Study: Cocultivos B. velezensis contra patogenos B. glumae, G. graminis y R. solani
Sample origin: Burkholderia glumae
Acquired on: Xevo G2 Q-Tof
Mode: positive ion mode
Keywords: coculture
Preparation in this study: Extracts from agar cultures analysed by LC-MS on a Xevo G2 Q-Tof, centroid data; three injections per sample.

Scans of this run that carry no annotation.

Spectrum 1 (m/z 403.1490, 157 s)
| m/z | rel. int. |
|---|---|
| 375.102 | 4 |
| 374.119 | 7 |
| 374.103 | 13 |
| 374.091 | 4 |
| 373.100 | 100 |
| 360.078 | 3 |
| 358.070 | 14 |
| 343.049 | 3 |
| 330.081 | 9 |
| 329.076 | 6 |
| 327.098 | 9 |
| 315.057 | 4 |
| 314.043 | 4 |
| 313.087 | 3 |
| 312.060 | 5 |
| 302.081 | 4 |
| 301.076 | 9 |
| 284.077 | 4 |
| 261.079 | 3 |
| 261.020 | 5 |
| 214.065 | 11 |
| 211.028 | 9 |
| 183.032 | 13 |
| 165.061 | 4 |

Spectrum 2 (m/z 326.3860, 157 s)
| m/z | rel. int. |
|---|---|
| 326.387 | 17 |
| 228.889 | 13 |
| 227.891 | 62 |
| 216.946 | 4 |
| 210.879 | 13 |
| 209.878 | 100 |
| 208.897 | 3 |
| 207.885 | 5 |
| 205.915 | 4 |
| 198.950 | 7 |
| 186.227 | 33 |

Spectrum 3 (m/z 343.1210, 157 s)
| m/z | rel. int. |
|---|---|
| 327.094 | 27 |
| 325.073 | 14 |
| 314.083 | 28 |
| 313.079 | 100 |
| 311.104 | 13 |
| 311.063 | 17 |
| 309.084 | 17 |
| 300.107 | 10 |
| 299.097 | 33 |
| 298.044 | 8 |
| 286.082 | 11 |
| 285.081 | 57 |
| 284.078 | 6 |
| 283.095 | 8 |
| 282.094 | 36 |
| 281.087 | 35 |
| 280.070 | 7 |
| 267.077 | 8 |
| 266.061 | 8 |
| 256.079 | 17 |
| 254.099 | 8 |
| 240.080 | 9 |
| 239.079 | 17 |
| 231.899 | 10 |
| 181.017 | 24 |
| 153.023 | 40 |
| 133.067 | 21 |
| 122.043 | 5 |

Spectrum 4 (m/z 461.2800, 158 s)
| m/z | rel. int. |
|---|---|
| 461.285 | 100 |
| 437.892 | 6 |
| 419.254 | 8 |
| 416.270 | 7 |
| 416.246 | 10 |
| 391.788 | 7 |
| 364.206 | 7 |
| 343.211 | 19 |
| 315.217 | 6 |
| 274.092 | 6 |
| 273.901 | 6 |
| 233.212 | 6 |
| 209.205 | 6 |
| 207.175 | 13 |
| 195.077 | 6 |
| 190.134 | 9 |
| 177.106 | 7 |
| 173.098 | 15 |
| 159.089 | 7 |
| 148.101 | 6 |
| 147.123 | 7 |
| 141.073 | 9 |
| 138.070 | 12 |
| 111.090 | 6 |
| 110.111 | 8 |
| 97.067 | 6 |
| 95.064 | 21 |
| 93.076 | 6 |

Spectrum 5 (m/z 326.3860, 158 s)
| m/z | rel. int. |
|---|---|
| 326.385 | 31 |
| 284.071 | 3 |
| 254.075 | 4 |
| 229.883 | 6 |
| 227.888 | 30 |
| 210.875 | 10 |
| 209.879 | 100 |
| 207.874 | 5 |
| 186.227 | 19 |

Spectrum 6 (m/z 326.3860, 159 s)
| m/z | rel. int. |
|---|---|
| 326.387 | 18 |
| 245.902 | 12 |
| 228.893 | 3 |
| 227.889 | 46 |
| 211.876 | 5 |
| 210.877 | 12 |
| 209.879 | 100 |
| 186.228 | 10 |

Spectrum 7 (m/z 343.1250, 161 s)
| m/z | rel. int. |
|---|---|
| 327.090 | 26 |
| 314.079 | 12 |
| 313.081 | 100 |
| 311.061 | 51 |
| 309.080 | 28 |
| 299.107 | 44 |
| 286.080 | 15 |
| 285.086 | 29 |
| 285.061 | 35 |
| 283.091 | 11 |
| 282.090 | 73 |
| 281.101 | 22 |
| 281.080 | 22 |
| 266.060 | 23 |
| 258.901 | 28 |
| 256.080 | 15 |
| 239.073 | 29 |
| 214.147 | 15 |
| 195.079 | 16 |
| 181.015 | 13 |
| 174.078 | 17 |
| 168.141 | 18 |
| 154.075 | 13 |
| 153.036 | 22 |
| 153.023 | 26 |
| 150.037 | 32 |
| 135.044 | 19 |
| 133.066 | 26 |

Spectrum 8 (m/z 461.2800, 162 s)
| m/z | rel. int. |
|---|---|
| 461.281 | 100 |
| 443.291 | 4 |
| 443.271 | 3 |
| 443.260 | 2 |
| 417.267 | 2 |
| 416.253 | 17 |
| 415.268 | 1 |
| 399.254 | 3 |
| 398.253 | 2 |
| 386.234 | 2 |
| 376.257 | 1 |
| 372.229 | 1 |
| 361.201 | 1 |
| 343.196 | 9 |
| 299.202 | 3 |
| 276.204 | 1 |
| 258.131 | 1 |
| 233.212 | 3 |
| 232.212 | 16 |
| 228.177 | 1 |
| 207.188 | 2 |
| 195.076 | 1 |
| 168.085 | 1 |
| 141.067 | 1 |
| 136.083 | 1 |
| 123.059 | 2 |
| 122.107 | 2 |
| 118.069 | 1 |

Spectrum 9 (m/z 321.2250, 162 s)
| m/z | rel. int. |
|---|---|
| 278.879 | 8 |
| 241.192 | 8 |
| 235.890 | 7 |
| 219.098 | 7 |
| 206.012 | 7 |
| 195.013 | 9 |
| 174.071 | 8 |
| 168.923 | 7 |
| 167.919 | 18 |
| 162.000 | 9 |
| 157.926 | 8 |
| 149.912 | 100 |
| 141.075 | 8 |
| 133.921 | 6 |
| 124.128 | 8 |
| 120.092 | 7 |
| 119.089 | 7 |
| 116.059 | 8 |
| 106.076 | 6 |
| 96.055 | 6 |
| 95.052 | 15 |
| 93.075 | 15 |
| 91.058 | 13 |
| 83.085 | 27 |
| 79.059 | 15 |
| 79.050 | 11 |
| 67.056 | 6 |
| 53.045 | 6 |

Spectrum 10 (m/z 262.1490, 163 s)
| m/z | rel. int. |
|---|---|
| 262.150 | 27 |
| 248.129 | 4 |
| 247.124 | 49 |
| 246.118 | 100 |
| 232.104 | 17 |
| 203.135 | 19 |
| 202.128 | 6 |
| 187.103 | 17 |
| 186.096 | 20 |
| 146.101 | 6 |
| 130.064 | 4 |

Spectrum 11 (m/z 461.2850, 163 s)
| m/z | rel. int. |
|---|---|
| 461.281 | 100 |
| 444.275 | 1 |
| 443.269 | 8 |
| 417.262 | 4 |
| 416.259 | 14 |
| 415.276 | 3 |
| 399.244 | 1 |
| 398.246 | 8 |
| 395.779 | 1 |
| 387.240 | 1 |
| 386.251 | 3 |
| 358.243 | 3 |
| 350.341 | 1 |
| 348.154 | 1 |
| 344.209 | 1 |
| 343.200 | 9 |
| 329.229 | 3 |
| 307.242 | 1 |
| 300.227 | 2 |
| 299.213 | 2 |
| 298.189 | 1 |
| 233.211 | 2 |
| 232.209 | 9 |
| 219.089 | 1 |
| 195.070 | 1 |
| 193.110 | 2 |
| 181.061 | 1 |
| 125.062 | 1 |

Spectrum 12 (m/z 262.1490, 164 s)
| m/z | rel. int. |
|---|---|
| 262.151 | 27 |
| 248.132 | 4 |
| 247.124 | 34 |
| 246.118 | 100 |
| 233.108 | 4 |
| 232.102 | 15 |
| 206.089 | 4 |
| 204.137 | 3 |
| 203.133 | 15 |
| 202.127 | 3 |
| 188.108 | 4 |
| 187.103 | 13 |
| 186.096 | 13 |
| 173.088 | 4 |
| 146.099 | 4 |
| 146.066 | 4 |

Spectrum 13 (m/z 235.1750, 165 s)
| m/z | rel. int. |
|---|---|
| 195.842 | 5 |
| 184.128 | 5 |
| 179.110 | 25 |
| 168.935 | 7 |
| 164.030 | 9 |
| 162.107 | 5 |
| 155.084 | 6 |
| 149.079 | 5 |
| 147.052 | 6 |
| 133.915 | 15 |
| 132.914 | 7 |
| 121.079 | 5 |
| 121.039 | 6 |
| 120.955 | 5 |
| 115.058 | 5 |
| 111.078 | 10 |
| 110.077 | 100 |
| 108.070 | 5 |
| 107.053 | 5 |
| 94.053 | 12 |
| 93.070 | 6 |
| 93.044 | 7 |
| 91.056 | 20 |
| 83.064 | 8 |
| 82.052 | 6 |
| 81.049 | 6 |
| 72.082 | 5 |
| 70.069 | 12 |

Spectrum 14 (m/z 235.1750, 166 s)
| m/z | rel. int. |
|---|---|
| 200.982 | 7 |
| 200.916 | 5 |
| 179.111 | 14 |
| 178.094 | 5 |
| 163.151 | 7 |
| 162.100 | 5 |
| 152.052 | 14 |
| 150.917 | 19 |
| 149.073 | 17 |
| 148.058 | 7 |
| 140.960 | 5 |
| 135.079 | 6 |
| 135.049 | 5 |
| 132.908 | 28 |
| 126.058 | 5 |
| 121.078 | 13 |
| 110.074 | 100 |
| 107.049 | 8 |
| 98.063 | 16 |
| 96.051 | 10 |
| 93.050 | 12 |
| 91.062 | 12 |
| 84.047 | 5 |
| 83.063 | 19 |
| 82.059 | 9 |
| 81.054 | 6 |
| 81.047 | 5 |
| 70.068 | 10 |

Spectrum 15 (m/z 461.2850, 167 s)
| m/z | rel. int. |
|---|---|
| 461.282 | 100 |
| 443.265 | 8 |
| 442.368 | 3 |
| 416.257 | 13 |
| 398.256 | 7 |
| 386.262 | 13 |
| 368.238 | 7 |
| 346.316 | 5 |
| 345.233 | 4 |
| 343.205 | 8 |
| 315.291 | 3 |
| 298.180 | 3 |
| 297.207 | 3 |
| 233.211 | 4 |
| 232.210 | 23 |
| 219.089 | 6 |
| 218.162 | 3 |
| 201.182 | 6 |
| 195.078 | 6 |
| 181.066 | 4 |
| 175.021 | 3 |
| 168.128 | 3 |
| 149.121 | 4 |
| 137.038 | 5 |
| 131.092 | 3 |
| 125.073 | 3 |
| 123.114 | 3 |
| 117.072 | 5 |

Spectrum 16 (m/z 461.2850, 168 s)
| m/z | rel. int. |
|---|---|
| 461.285 | 100 |
| 456.334 | 3 |
| 445.284 | 3 |
| 424.110 | 3 |
| 420.977 | 4 |
| 416.258 | 18 |
| 398.304 | 3 |
| 398.259 | 8 |
| 386.249 | 11 |
| 370.277 | 3 |
| 345.838 | 3 |
| 343.212 | 5 |
| 297.203 | 3 |
| 258.080 | 5 |
| 255.145 | 3 |
| 230.159 | 6 |
| 219.089 | 4 |
| 218.104 | 4 |
| 217.150 | 3 |
| 203.187 | 3 |
| 187.021 | 3 |
| 182.079 | 3 |
| 141.066 | 10 |
| 134.107 | 4 |
| 105.036 | 3 |
| 99.100 | 3 |
| 95.050 | 5 |
| 83.058 | 3 |

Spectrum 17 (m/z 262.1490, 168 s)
| m/z | rel. int. |
|---|---|
| 262.151 | 39 |
| 248.131 | 4 |
| 247.123 | 46 |
| 246.118 | 100 |
| 233.102 | 4 |
| 232.102 | 18 |
| 206.090 | 5 |
| 205.083 | 5 |
| 203.137 | 19 |
| 202.127 | 3 |
| 188.110 | 11 |
| 187.104 | 19 |
| 186.096 | 15 |
| 146.099 | 8 |
| 146.072 | 4 |
| 146.058 | 4 |
| 145.070 | 5 |

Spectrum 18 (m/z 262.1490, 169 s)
| m/z | rel. int. |
|---|---|
| 262.150 | 41 |
| 248.125 | 5 |
| 247.123 | 34 |
| 246.162 | 4 |
| 246.118 | 100 |
| 232.103 | 9 |
| 206.082 | 8 |
| 205.081 | 6 |
| 204.141 | 6 |
| 203.134 | 24 |
| 202.132 | 5 |
| 191.001 | 3 |
| 186.097 | 7 |
| 146.099 | 6 |
| 128.056 | 4 |
| 118.923 | 5 |
| 117.069 | 4 |

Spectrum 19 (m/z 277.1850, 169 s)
| m/z | rel. int. |
|---|---|
| 236.176 | 12 |
| 235.176 | 100 |
| 219.149 | 9 |
| 201.050 | 13 |
| 189.167 | 7 |
| 187.927 | 5 |
| 179.111 | 48 |
| 179.095 | 20 |
| 169.940 | 10 |
| 168.930 | 7 |
| 167.923 | 25 |
| 160.095 | 9 |
| 156.092 | 9 |
| 151.933 | 8 |
| 150.917 | 27 |
| 149.910 | 53 |
| 147.133 | 6 |
| 146.069 | 6 |
| 143.107 | 6 |
| 143.079 | 9 |
| 134.913 | 9 |
| 133.917 | 89 |
| 132.908 | 45 |
| 131.092 | 9 |
| 123.046 | 10 |
| 120.079 | 15 |
| 106.069 | 6 |
| 91.056 | 25 |

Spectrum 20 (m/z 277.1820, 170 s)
| m/z | rel. int. |
|---|---|
| 239.766 | 9 |
| 235.181 | 27 |
| 219.141 | 7 |
| 218.163 | 12 |
| 217.162 | 10 |
| 201.057 | 23 |
| 198.940 | 7 |
| 191.081 | 7 |
| 179.111 | 21 |
| 179.096 | 10 |
| 175.119 | 8 |
| 167.920 | 24 |
| 167.066 | 7 |
| 159.089 | 11 |
| 153.927 | 7 |
| 151.928 | 21 |
| 150.914 | 38 |
| 149.908 | 100 |
| 135.905 | 10 |
| 133.914 | 73 |
| 133.899 | 17 |
| 132.908 | 69 |
| 129.075 | 7 |
| 123.047 | 19 |
| 120.087 | 7 |
| 115.056 | 8 |
| 104.064 | 8 |
| 84.083 | 9 |

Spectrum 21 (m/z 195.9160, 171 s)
| m/z | rel. int. |
|---|---|
| 175.977 | 7 |
| 169.084 | 5 |
| 157.958 | 11 |
| 156.968 | 36 |
| 152.104 | 5 |
| 140.078 | 6 |
| 140.064 | 9 |
| 139.959 | 5 |
| 138.980 | 14 |
| 138.955 | 100 |
| 135.049 | 5 |
| 133.092 | 5 |
| 130.073 | 5 |
| 120.942 | 6 |
| 117.000 | 9 |
| 110.063 | 14 |
| 109.079 | 5 |
| 108.089 | 8 |
| 107.051 | 6 |
| 95.083 | 7 |
| 81.050 | 14 |
| 72.088 | 8 |
| 68.947 | 5 |

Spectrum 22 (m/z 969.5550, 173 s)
| m/z | rel. int. |
|---|---|
| 969.557 | 100 |
| 914.872 | 1 |
| 639.378 | 1 |

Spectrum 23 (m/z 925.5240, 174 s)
| m/z | rel. int. |
|---|---|
| 925.529 | 100 |

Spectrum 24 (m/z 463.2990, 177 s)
| m/z | rel. int. |
|---|---|
| 463.299 | 100 |
| 427.220 | 11 |
| 418.284 | 13 |
| 400.267 | 7 |
| 400.225 | 5 |
| 388.844 | 15 |
| 365.835 | 5 |
| 348.808 | 6 |
| 347.827 | 9 |
| 345.208 | 5 |
| 318.233 | 5 |
| 310.105 | 5 |
| 301.246 | 6 |
| 294.187 | 5 |
| 255.958 | 6 |
| 237.104 | 5 |
| 234.223 | 14 |
| 227.972 | 4 |
| 211.892 | 5 |
| 202.130 | 4 |
| 182.081 | 5 |
| 178.060 | 8 |
| 169.170 | 6 |
| 161.091 | 7 |
| 125.103 | 4 |
| 107.051 | 6 |
| 105.035 | 9 |
| 77.034 | 4 |

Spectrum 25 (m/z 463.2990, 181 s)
| m/z | rel. int. |
|---|---|
| 463.297 | 100 |
| 445.291 | 15 |
| 444.239 | 4 |
| 419.279 | 20 |
| 418.277 | 21 |
| 400.269 | 16 |
| 365.851 | 5 |
| 347.827 | 22 |
| 345.813 | 5 |
| 345.230 | 6 |
| 331.246 | 5 |
| 305.169 | 4 |
| 302.243 | 9 |
| 300.209 | 5 |
| 249.174 | 4 |
| 246.968 | 6 |
| 245.089 | 7 |
| 245.069 | 6 |
| 234.229 | 13 |
| 232.157 | 4 |
| 219.174 | 4 |
| 180.099 | 4 |
| 177.124 | 4 |
| 151.049 | 4 |
| 137.032 | 6 |
| 131.069 | 4 |
| 109.047 | 7 |
| 105.067 | 8 |

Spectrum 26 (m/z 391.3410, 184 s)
| m/z | rel. int. |
|---|---|
| 374.274 | 6 |
| 152.074 | 8 |
| 136.080 | 25 |
| 134.064 | 5 |
| 124.078 | 5 |
| 113.073 | 84 |
| 108.084 | 8 |
| 96.065 | 3 |
| 95.064 | 100 |
| 81.072 | 3 |
| 67.053 | 4 |

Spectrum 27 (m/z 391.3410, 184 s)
| m/z | rel. int. |
|---|---|
| 374.287 | 7 |
| 335.353 | 7 |
| 152.076 | 6 |
| 136.081 | 20 |
| 134.061 | 7 |
| 124.076 | 4 |
| 113.074 | 71 |
| 108.084 | 7 |
| 95.064 | 100 |
| 83.089 | 3 |

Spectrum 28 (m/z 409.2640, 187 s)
| m/z | rel. int. |
|---|---|
| 409.259 | 20 |
| 344.112 | 4 |
| 326.909 | 5 |
| 314.195 | 5 |
| 289.854 | 8 |
| 282.055 | 4 |
| 238.861 | 4 |
| 235.116 | 4 |
| 177.994 | 4 |
| 158.104 | 4 |
| 152.041 | 7 |
| 143.087 | 4 |
| 139.081 | 4 |
| 138.069 | 100 |
| 136.107 | 4 |
| 128.065 | 4 |
| 121.072 | 6 |
| 121.043 | 4 |
| 111.054 | 5 |
| 108.061 | 4 |
| 105.073 | 17 |
| 98.982 | 4 |
| 93.067 | 4 |
| 91.054 | 4 |
| 82.962 | 4 |
| 81.044 | 6 |

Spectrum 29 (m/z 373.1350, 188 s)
| m/z | rel. int. |
|---|---|
| 344.093 | 17 |
| 343.087 | 100 |
| 328.065 | 8 |
| 325.077 | 5 |
| 315.091 | 7 |
| 300.070 | 14 |
| 299.060 | 6 |
| 297.083 | 11 |
| 283.071 | 5 |
| 271.064 | 11 |
| 229.054 | 5 |
| 211.029 | 12 |
| 183.033 | 16 |
| 135.047 | 4 |
| 133.068 | 5 |

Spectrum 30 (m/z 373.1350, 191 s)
| m/z | rel. int. |
|---|---|
| 344.090 | 20 |
| 343.088 | 100 |
| 329.074 | 4 |
| 328.062 | 10 |
| 325.081 | 5 |
| 315.095 | 3 |
| 300.068 | 15 |
| 299.058 | 3 |
| 297.085 | 9 |
| 285.041 | 4 |
| 283.066 | 4 |
| 282.060 | 3 |
| 272.074 | 3 |
| 271.067 | 12 |
| 229.056 | 5 |
| 211.029 | 11 |
| 183.033 | 20 |
| 135.047 | 3 |
| 133.070 | 4 |
